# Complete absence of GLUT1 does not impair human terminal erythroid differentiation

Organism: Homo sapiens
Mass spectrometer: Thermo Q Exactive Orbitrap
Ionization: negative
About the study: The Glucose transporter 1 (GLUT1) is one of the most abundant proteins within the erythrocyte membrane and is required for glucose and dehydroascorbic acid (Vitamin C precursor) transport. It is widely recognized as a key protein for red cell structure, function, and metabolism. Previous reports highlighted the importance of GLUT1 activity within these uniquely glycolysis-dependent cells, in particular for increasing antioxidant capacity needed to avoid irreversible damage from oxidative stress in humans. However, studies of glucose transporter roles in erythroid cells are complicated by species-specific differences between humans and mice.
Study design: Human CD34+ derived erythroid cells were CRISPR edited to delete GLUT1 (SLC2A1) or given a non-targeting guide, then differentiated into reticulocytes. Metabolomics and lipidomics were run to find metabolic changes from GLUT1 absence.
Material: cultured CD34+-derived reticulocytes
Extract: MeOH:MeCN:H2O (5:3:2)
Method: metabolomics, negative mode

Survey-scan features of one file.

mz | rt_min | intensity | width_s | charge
477.3040 | 2.04 | 6.7e3 | 2 | -
933.5333 | 2.04 | 6.2e3 | 2 | -
531.2476 | 2.04 | 6.1e3 | 3 | -
528.0694 | 2.04 | 5.4e3 | 2 | -
819.5504 | 2.04 | 4.2e3 | 2 | -
243.1960 | 2.04 | 3.3e4 | 3 | 1
154.0622 | 2.04 | 1.3e4 | 2 | -
287.1860 | 2.04 | 1.2e4 | 2 | -
447.0637 | 2.04 | 1.1e4 | 3 | -
258.0516 | 2.05 | 3.4e4 | 1 | -
313.2382 | 2.05 | 1.2e4 | 6 | -
233.1539 | 2.05 | 1.1e4 | 3 | -
404.2547 | 2.05 | 5.7e3 | 3 | -
267.1135 | 2.06 | 3.7e4 | 2 | -
377.2724 | 2.06 | 2.2e4 | 6 | -
191.1067 | 2.06 | 2.0e4 | 3 | -
219.1019 | 2.06 | 1.8e4 | 2 | -
689.5816 | 2.06 | 1.3e4 | 3 | -
380.2802 | 2.06 | 1.2e4 | 2 | -
207.1381 | 2.06 | 1.2e4 | 3 | -
343.2670 | 2.06 | 1.1e4 | 11 | -
138.8886 | 2.06 | 1.0e4 | 5 | -
243.1597 | 2.06 | 8.7e3 | 3 | -
333.2068 | 2.06 | 8.5e3 | 4 | -
614.3577 | 2.06 | 7.9e3 | 2 | -
413.1658 | 2.06 | 7.5e3 | 3 | -
161.0989 | 2.06 | 4.8e3 | 3 | -
389.0762 | 2.07 | 5.5e4 | 2 | -
241.1804 | 2.07 | 4.7e4 | 3 | 1
311.2226 | 2.07 | 4.6e4 | 3 | -
285.2067 | 2.07 | 3.1e4 | 2 | -
408.2672 | 2.07 | 2.3e4 | 7 | -
468.2884 | 2.07 | 1.9e4 | 4 | -
357.2464 | 2.07 | 1.8e4 | 13 | -
303.0367 | 2.07 | 1.2e4 | 2 | -
403.2877 | 2.07 | 9.5e3 | 9 | -
513.2368 | 2.07 | 9.5e3 | 10 | -
474.3873 | 2.07 | 6.8e3 | 3 | -
403.2516 | 2.07 | 2.7e4 | 25 | -
455.2678 | 2.07 | 2.1e4 | 7 | -
167.1428 | 2.07 | 2.1e4 | 2 | -
366.2203 | 2.07 | 1.2e4 | 4 | -
345.1678 | 2.08 | 5.6e4 | 1 | -
315.1361 | 2.08 | 1.9e4 | 4 | -
297.1531 | 2.08 | 4.6e4 | 2 | -
593.3246 | 2.08 | 4.5e4 | 2 | 1
367.2608 | 2.08 | 4.1e4 | 3 | -
724.4842 | 2.08 | 3.4e4 | 2 | 2
366.1651 | 2.08 | 3.2e4 | 20 | -
511.3570 | 2.08 | 3.1e4 | 2 | -
253.1808 | 2.08 | 2.7e4 | 4 | -
361.1419 | 2.08 | 2.6e4 | 3 | -
180.0324 | 2.08 | 2.5e4 | 2 | -
549.3214 | 2.08 | 1.7e4 | 1 | -
824.5473 | 2.08 | 1.7e4 | 2 | -
720.4967 | 2.08 | 1.5e4 | 10 | -
698.4688 | 2.09 | 4.9e4 | 3 | 2
291.1597 | 2.09 | 4.5e4 | 2 | -
796.5126 | 2.09 | 4.3e4 | 8 | -
839.5632 | 2.09 | 4.1e4 | 3 | -
175.1116 | 2.09 | 4.1e4 | 1 | -
710.4692 | 2.09 | 4.1e4 | 2 | 2
69.4203 | 2.09 | 4.0e4 | 2 | -
217.1592 | 2.09 | 3.7e4 | 2 | -
794.5064 | 2.09 | 3.6e4 | 4 | -
860.5439 | 2.09 | 3.4e4 | 2 | -
919.7607 | 2.09 | 3.1e4 | 2 | -
697.4622 | 2.09 | 2.9e4 | 2 | -
595.3867 | 2.09 | 2.2e4 | 2 | -
826.5225 | 2.09 | 2.0e4 | 2 | -
723.9801 | 2.09 | 2.0e4 | 3 | -
214.8585 | 2.09 | 2.0e4 | 3 | -
218.8512 | 2.09 | 2.0e4 | 2 | -
685.9629 | 2.09 | 1.8e4 | 4 | -
110.9985 | 2.09 | 1.7e4 | 4 | -
473.2190 | 2.09 | 1.6e4 | 4 | -
684.4541 | 2.10 | 1.7e4 | 3 | -
867.5161 | 2.10 | 4.8e4 | 2 | -
318.9039 | 2.10 | 3.1e4 | 1 | -
428.8733 | 2.10 | 1.4e4 | 1 | -
430.2149 | 2.11 | 3.8e4 | 3 | -
118.8981 | 2.11 | 3.7e4 | 3 | -
335.1394 | 2.11 | 1.4e4 | 1 | -
383.1743 | 2.11 | 1.3e4 | 6 | -
173.0443 | 2.11 | 6.9e3 | 7 | -
158.9377 | 2.11 | 4.5e4 | 3 | -
181.1586 | 2.11 | 2.7e4 | 2 | -
377.2329 | 2.11 | 2.5e4 | 1 | -
763.5118 | 2.11 | 1.1e4 | 4 | -
793.5019 | 2.12 | 6.0e4 | 2 | -
263.1649 | 2.12 | 4.6e4 | 1 | -
190.0988 | 2.12 | 1.5e4 | 1 | -
73.5774 | 2.12 | 8.9e3 | 2 | -
289.1806 | 2.13 | 5.4e4 | 2 | 1
92.9997 | 2.13 | 5.3e4 | 2 | -
247.1698 | 2.13 | 4.8e4 | 2 | 1
301.0405 | 2.13 | 2.8e4 | 1 | -
323.1860 | 2.13 | 2.7e4 | 2 | -
373.0445 | 2.13 | 2.0e4 | 1 | -
75.9886 | 2.13 | 1.8e4 | 2 | -
315.2535 | 2.13 | 1.7e4 | 3 | -
379.2154 | 2.13 | 1.5e4 | 3 | -
429.1798 | 2.13 | 9.6e3 | 5 | -
908.5381 | 2.13 | 8.7e3 | 2 | -
259.1338 | 2.13 | 8.4e3 | 1 | -
524.2773 | 2.13 | 7.5e3 | 2 | -
343.2299 | 2.13 | 7.4e3 | 7 | -
144.1097 | 2.13 | 5.4e3 | 4 | -
257.1754 | 2.13 | 4.0e4 | 2 | -
279.1596 | 2.13 | 1.7e4 | 2 | -
76.9859 | 2.13 | 1.3e4 | 2 | -
220.1461 | 2.13 | 9.6e3 | 1 | -
309.1721 | 2.13 | 9.3e3 | 6 | -
832.5137 | 2.13 | 6.5e3 | 3 | -
227.1645 | 2.14 | 3.7e4 | 2 | -
367.1599 | 2.14 | 1.4e4 | 20 | -
191.1066 | 2.14 | 1.0e4 | 6 | -
325.2380 | 2.14 | 8.4e3 | 2 | -
421.2621 | 2.14 | 7.7e3 | 5 | -
256.1995 | 2.14 | 7.7e3 | 7 | -
207.1381 | 2.14 | 6.3e3 | 5 | -
173.1171 | 2.14 | 5.8e3 | 5 | -
764.5799 | 2.14 | 5.3e3 | 3 | -
357.2462 | 2.14 | 2.4e4 | 14 | 1
183.1379 | 2.14 | 1.4e4 | 5 | -
830.5905 | 2.14 | 1.2e4 | 6 | -
919.4430 | 2.14 | 1.0e4 | 2 | -
315.1962 | 2.14 | 8.7e3 | 5 | -
219.0870 | 2.14 | 6.5e3 | 2 | -
417.2672 | 2.14 | 5.7e3 | 6 | -
738.5068 | 2.14 | 5.5e3 | 4 | -
548.2377 | 2.14 | 5.4e3 | 4 | -
283.1911 | 2.14 | 5.2e3 | 3 | -
329.1606 | 2.15 | 4.0e4 | 2 | -
375.1661 | 2.15 | 3.9e4 | 2 | -
869.5329 | 2.15 | 3.6e4 | 3 | 1
499.0715 | 2.15 | 2.2e4 | 2 | -
365.1377 | 2.15 | 1.9e4 | 2 | -
769.5016 | 2.15 | 1.9e4 | 4 | 1
477.3428 | 2.15 | 1.8e4 | 2 | -
225.0069 | 2.15 | 1.2e4 | 5 | -
527.0904 | 2.15 | 1.2e4 | 2 | -
242.0376 | 2.15 | 1.1e4 | 2 | -
501.0688 | 2.15 | 1.1e4 | 2 | -
157.0493 | 2.15 | 4.1e3 | 4 | -
167.0189 | 2.16 | 4.6e4 | 2 | -
445.0843 | 2.16 | 3.1e4 | 2 | -
313.1807 | 2.16 | 2.9e4 | 2 | 1
239.1647 | 2.16 | 2.4e4 | 3 | -
463.0949 | 2.16 | 1.6e4 | 2 | -
526.0902 | 2.16 | 1.6e4 | 3 | -
353.2081 | 2.16 | 1.5e4 | 13 | -
455.2759 | 2.16 | 1.5e4 | 6 | -
500.0719 | 2.16 | 1.2e4 | 2 | -
120.8952 | 2.16 | 8.4e3 | 2 | -
409.2617 | 2.16 | 7.6e3 | 3 | -
854.5904 | 2.16 | 5.6e3 | 3 | -
829.5784 | 2.16 | 5.3e3 | 4 | -
431.2099 | 2.17 | 6.5e3 | 3 | -
452.2937 | 2.17 | 6.0e3 | 6 | -
623.1638 | 2.17 | 5.1e3 | 3 | -
199.1330 | 2.17 | 4.1e3 | 3 | -
257.1543 | 2.17 | 2.2e4 | 2 | -
816.5739 | 2.17 | 7.5e3 | 7 | -
378.2758 | 2.17 | 7.0e3 | 7 | -
806.5854 | 2.17 | 4.8e3 | 3 | -
319.2274 | 2.18 | 2.3e4 | 4 | -
243.1960 | 2.18 | 1.9e4 | 2 | -
351.0721 | 2.18 | 1.2e4 | 7 | -
226.0238 | 2.18 | 8.7e3 | 5 | -
225.0311 | 2.18 | 8.2e3 | 4 | -
531.2479 | 2.18 | 8.1e3 | 5 | -
327.2538 | 2.18 | 6.3e3 | 2 | -
378.3032 | 2.18 | 6.0e3 | 5 | -
857.5177 | 2.19 | 5.3e4 | 2 | 1
795.5175 | 2.19 | 5.0e4 | 5 | -
343.1702 | 2.19 | 3.0e4 | 19 | 1
339.2355 | 2.19 | 2.6e4 | 17 | -
381.1952 | 2.19 | 1.3e4 | 15 | -
307.2016 | 2.19 | 1.2e4 | 14 | -
345.2827 | 2.19 | 1.0e4 | 17 | -
249.1490 | 2.19 | 1.0e4 | 2 | -
895.4422 | 2.19 | 8.3e3 | 2 | -
945.4572 | 2.19 | 8.3e3 | 6 | -
308.1970 | 2.19 | 7.8e3 | 3 | -
159.0649 | 2.19 | 7.7e3 | 6 | -
344.2704 | 2.19 | 7.0e3 | 3 | -
527.2526 | 2.19 | 6.5e3 | 5 | -
135.0435 | 2.19 | 6.3e3 | 6 | -
361.2777 | 2.19 | 6.0e3 | 5 | -
239.1281 | 2.19 | 5.2e3 | 3 | -
201.1122 | 2.19 | 4.9e3 | 3 | -
193.0859 | 2.19 | 4.6e3 | 4 | -
179.0549 | 2.19 | 4.3e3 | 3 | -
443.1939 | 2.19 | 4.3e3 | 3 | -
273.1345 | 2.20 | 5.3e4 | 3 | -
319.1398 | 2.20 | 2.8e4 | 2 | -
197.1536 | 2.20 | 2.0e4 | 5 | -
267.1961 | 2.20 | 1.5e4 | 10 | -
161.0991 | 2.20 | 1.0e4 | 7 | -
